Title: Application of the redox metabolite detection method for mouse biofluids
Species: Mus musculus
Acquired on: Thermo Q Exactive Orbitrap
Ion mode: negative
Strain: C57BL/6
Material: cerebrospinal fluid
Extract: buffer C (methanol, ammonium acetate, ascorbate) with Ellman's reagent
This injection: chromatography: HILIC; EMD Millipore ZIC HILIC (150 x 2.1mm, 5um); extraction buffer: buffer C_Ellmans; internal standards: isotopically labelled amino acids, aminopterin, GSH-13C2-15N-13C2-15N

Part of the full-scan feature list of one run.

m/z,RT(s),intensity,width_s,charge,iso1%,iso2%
142.918,464,6.2e4,17,-,-,-
185.155,464,6.1e4,113,-,-,-
295.886,465,1.1e5,10,-,-,-
142.999,465,4.6e5,12,-,-,-
80.917,465,3.1e5,9,-,-,-
78.919,465,3.0e5,8,-,-,-
271.960,465,7.1e4,20,-,-,-
252.936,465,7.0e4,17,-,-,-
146.025,465,5.9e4,54,-,-,-
371.067,465,5.1e4,42,-,-,-
222.765,467,6.6e4,18,-,-,-
100.041,468,6.2e4,42,-,-,-
103.004,470,7.7e5,9,-,-,-
111.009,470,7.2e5,14,-,-,-
154.999,470,2.1e5,24,-,-,-
247.995,470,1.7e5,11,-,-,-
98.967,470,1.7e5,6,-,-,-
322.981,470,9.1e4,3,-,-,-
254.934,470,6.9e4,18,-,-,-
178.816,470,6.7e4,12,-,-,-
426.939,471,4.3e5,3,1,19,15
260.993,471,2.5e5,3,1,12,-
276.988,471,1.2e5,3,-,-,-
350.977,471,1.2e5,3,-,-,-
321.986,471,1.1e5,3,-,-,-
364.992,471,9.1e4,5,-,-,-
381.050,471,8.5e4,15,-,-,-
362.995,471,6.8e4,3,-,-,-
531.945,471,5.7e4,5,-,-,-
273.977,471,5.1e4,6,-,-,-
96.970,471,6.6e5,6,-,-,-
790.944,471,5.5e5,6,1,37,21
78.919,471,2.5e5,12,-,-,-
229.987,471,2.0e5,3,-,-,-
128.983,471,6.7e4,23,-,-,-
249.992,471,6.1e4,12,-,-,-
113.025,473,6.7e4,29,-,-,-
305.954,473,5.6e4,9,-,-,-
290.955,473,5.2e4,19,-,-,-
111.009,474,9.6e5,56,-,-,-
